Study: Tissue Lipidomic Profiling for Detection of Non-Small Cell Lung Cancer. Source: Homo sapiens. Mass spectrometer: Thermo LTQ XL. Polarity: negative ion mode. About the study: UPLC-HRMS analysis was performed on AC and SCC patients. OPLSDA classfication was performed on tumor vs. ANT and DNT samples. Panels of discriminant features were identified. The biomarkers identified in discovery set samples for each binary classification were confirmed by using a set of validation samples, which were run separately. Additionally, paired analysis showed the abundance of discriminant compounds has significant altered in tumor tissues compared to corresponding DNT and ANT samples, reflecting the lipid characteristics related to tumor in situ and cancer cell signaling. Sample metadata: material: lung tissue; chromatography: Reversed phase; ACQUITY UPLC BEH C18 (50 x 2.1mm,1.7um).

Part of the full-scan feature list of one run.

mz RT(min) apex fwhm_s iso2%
207.8999 8.08 3.7e4 22 -
118.9909 8.08 3.3e4 14 -
112.9863 8.08 2.7e4 8 -
770.5683 8.12 2.2e5 19 -
822.5619 8.12 7.4e4 17 -
837.5884 8.12 3.6e4 8 -
207.0036 8.12 3.2e4 18 -
180.9720 8.12 3.0e4 18 -
727.5259 8.14 2.5e5 18 -
830.6579 8.14 1.0e5 12 -
794.5788 8.14 5.6e4 8 -
103.0384 8.14 5.2e4 39 -
248.9724 8.14 4.8e4 63 -
225.0117 8.14 4.5e4 16 -
153.0290 8.14 4.0e4 12 -
215.0195 8.16 6.0e4 15 -
181.0703 8.16 4.7e4 34 -
122.0344 8.16 4.1e4 21 -
855.6557 8.16 3.3e4 9 -
172.0251 8.16 3.1e4 27 -
170.0175 8.16 3.0e4 15 -
898.5778 8.18 1.8e5 24 -
692.5129 8.18 7.1e4 22 -
163.0242 8.18 4.0e4 22 -
209.0654 8.18 3.7e4 32 -
215.1276 8.18 3.5e4 33 -
143.0347 8.18 3.0e4 7 -
652.5122 8.20 4.7e5 13 11
135.0014 8.20 6.5e4 14 -
116.0337 8.20 6.4e4 112 -
912.5970 8.20 4.4e4 7 -
117.0177 8.20 4.1e4 37 -
194.0194 8.20 3.5e4 17 -
817.5785 8.20 3.2e4 14 -
532.9246 8.20 3.1e4 13 -
230.0196 8.20 2.7e4 15 -
792.5780 8.22 2.9e5 10 -
854.6423 8.22 1.7e5 33 -
574.4964 8.22 1.1e5 19 -
686.5117 8.22 6.9e4 24 -
879.5942 8.22 6.2e4 17 -
163.0135 8.22 5.5e4 40 -
201.1120 8.22 4.0e4 14 -
159.0014 8.22 3.8e4 29 -
101.0227 8.24 5.2e4 48 -
809.5181 8.24 3.7e4 12 -
127.0132 8.24 3.6e4 28 -
691.5102 8.26 2.9e5 18 -
865.6140 8.26 6.4e4 25 -
228.0152 8.26 5.3e4 50 -
297.2429 8.26 4.7e4 13 -
109.9979 8.26 3.9e4 17 -
734.4973 8.26 3.4e4 14 -
140.0337 8.26 2.9e4 15 -
585.5284 8.27 3.7e5 17 -
687.5141 8.27 4.4e4 15 -
338.1964 8.27 3.9e4 8 -
221.1536 8.27 3.7e4 21 -
580.4932 8.27 3.6e4 10 -
127.9973 8.27 3.6e4 29 -
172.0502 8.27 3.0e4 10 -
880.5306 8.27 2.8e4 5 -
772.5934 8.29 1.5e5 19 -
830.5235 8.29 7.3e4 21 -
123.9004 8.29 6.8e4 27 -
600.5010 8.29 5.5e4 19 -
281.2478 8.29 4.2e4 27 -
206.0195 8.29 3.7e4 12 -
163.0386 8.29 3.3e4 29 -
155.0347 8.29 2.8e4 10 -
191.1064 8.31 3.9e4 18 -
481.3309 8.31 3.3e4 17 -
840.6103 8.33 3.7e5 27 20
180.0035 8.33 5.4e4 24 -
720.5345 8.33 4.1e4 7 -
121.0391 8.33 4.0e4 41 -
134.0344 8.33 4.0e4 36 -
152.0338 8.33 3.9e4 29 -
159.1013 8.33 2.8e4 12 -
128.9659 8.35 2.5e5 51 -
136.9976 8.35 1.9e5 6 -
249.9773 8.35 1.5e5 9 -
235.9253 8.35 1.0e5 6 -
601.5150 8.35 6.6e4 16 -
118.0493 8.35 5.8e4 35 -
294.1784 8.35 5.4e4 30 -
423.3262 8.35 3.8e4 14 -
163.0242 8.35 3.8e4 20 -
138.0082 8.35 3.6e4 22 -
188.9406 8.35 3.5e4 8 -
146.0344 8.37 7.6e4 44 -
149.9752 8.37 4.0e4 27 -
126.0181 8.37 3.7e4 35 -
763.5309 8.41 3.2e5 16 -
866.6256 8.41 1.7e5 21 -
719.5331 8.41 1.7e5 29 -
766.4655 8.41 1.4e5 24 -
140.0103 8.41 5.3e4 35 -
130.0493 8.41 5.0e4 49 -
175.0246 8.41 4.7e4 27 -
130.0395 8.41 4.2e4 39 -
151.0385 8.41 3.7e4 16 -
166.0139 8.41 3.0e4 17 -
139.0021 8.41 2.7e4 25 -
766.4786 8.43 8.0e4 16 -
191.6358 8.43 5.8e4 27 -
766.4456 8.43 5.2e4 14 -
117.0540 8.43 5.0e4 12 -
209.0093 8.43 4.8e4 58 -
204.9879 8.45 5.4e4 15 -
171.1013 8.45 4.3e4 15 -
203.0199 8.47 1.3e5 298 -
816.5664 8.49 3.8e5 46 -
777.6099 8.49 3.4e5 24 -
136.9976 8.49 2.3e5 32 -
633.5569 8.49 1.5e5 16 -
701.5095 8.49 1.4e5 28 -
867.6297 8.49 1.1e5 17 -
180.0301 8.49 7.5e4 10 -
204.9991 8.49 4.5e4 17 -
787.9511 8.51 5.0e4 12 -
788.6208 8.52 5.0e5 23 -
788.6424 8.52 1.6e5 19 -
183.0298 8.52 1.2e5 24 -
759.5170 8.52 1.1e5 24 -
197.3881 8.52 1.0e5 29 -
788.4261 8.52 9.9e4 27 -
770.5476 8.52 9.4e4 10 -
283.2635 8.52 7.3e4 23 -
904.5122 8.52 4.9e4 30 -
702.5430 8.52 4.5e4 19 -
788.6632 8.54 9.7e4 25 -
789.1508 8.54 6.2e4 14 -
188.9406 8.54 4.7e4 10 -
230.0309 8.54 4.6e4 12 -
134.0456 8.56 5.4e4 68 -
181.0703 8.56 4.3e4 10 -
118.9910 8.56 2.9e4 8 -
148.9977 8.58 4.8e5 289 -
596.5253 8.58 2.2e5 19 -
785.4594 8.58 1.1e5 13 -
600.5015 8.58 7.1e4 22 -
871.5694 8.58 7.1e4 13 -
170.0093 8.58 4.8e4 28 -
651.4986 8.58 3.4e4 9 -
187.9405 8.60 3.7e5 28 -
197.1374 8.60 2.2e5 24 -
864.6045 8.60 9.2e4 13 -
204.0039 8.60 7.9e4 100 -
853.5762 8.60 5.8e4 8 -
856.5361 8.60 4.4e4 13 -
221.0303 8.60 4.0e4 46 -
160.0138 8.62 9.7e4 99 -
176.9928 8.62 9.4e4 50 -
634.5597 8.62 6.1e4 23 -
744.5165 8.62 5.2e4 6 -
800.5595 8.64 1.2e5 13 -
574.4771 8.64 5.2e4 62 -
179.0548 8.64 4.3e4 12 -
838.5959 8.66 4.2e5 24 -
789.4851 8.66 1.1e5 16 -
601.5149 8.66 6.2e4 10 -
459.3258 8.66 5.2e4 9 -
234.0146 8.66 5.0e4 119 -
179.0448 8.66 3.9e4 12 -
789.6109 8.68 2.4e5 15 -
789.6203 8.68 9.7e4 16 -
139.0054 8.68 8.6e4 17 -
784.9562 8.68 8.1e4 20 -
702.5138 8.68 7.4e4 21 -
792.5772 8.70 5.1e5 13 -
609.5283 8.70 3.8e4 16 -
898.5801 8.70 2.9e4 13 -
192.0217 8.72 1.0e5 51 -
959.0172 8.72 9.2e4 22 -
859.6152 8.72 7.0e4 19 -
811.5672 8.72 4.4e4 5 -
138.0082 8.72 3.7e4 21 -
171.0298 8.72 3.5e4 29 -
770.5600 8.74 1.1e5 12 -
111.0071 8.74 7.6e4 35 -
481.3315 8.74 3.5e4 21 -
219.0142 8.74 3.4e4 8 -
109.0027 8.74 2.9e4 40 -
712.5269 8.76 1.2e5 21 -
801.5618 8.76 1.2e5 24 -
888.4679 8.76 4.6e4 13 -
112.0023 8.76 4.4e4 23 -
184.0139 8.76 3.6e4 10 -
172.0139 8.76 3.4e4 10 -
222.0146 8.78 1.2e5 276 -
842.5820 8.78 9.4e4 20 -
213.0043 8.78 7.9e4 288 -
187.0247 8.78 7.2e4 20 -
738.5067 8.78 5.3e4 62 -
855.6573 8.78 4.7e4 27 -
126.0180 8.78 3.9e4 22 -
814.5945 8.80 1.8e5 37 -
842.6472 8.80 9.8e4 12 -
868.6039 8.80 6.5e4 22 -
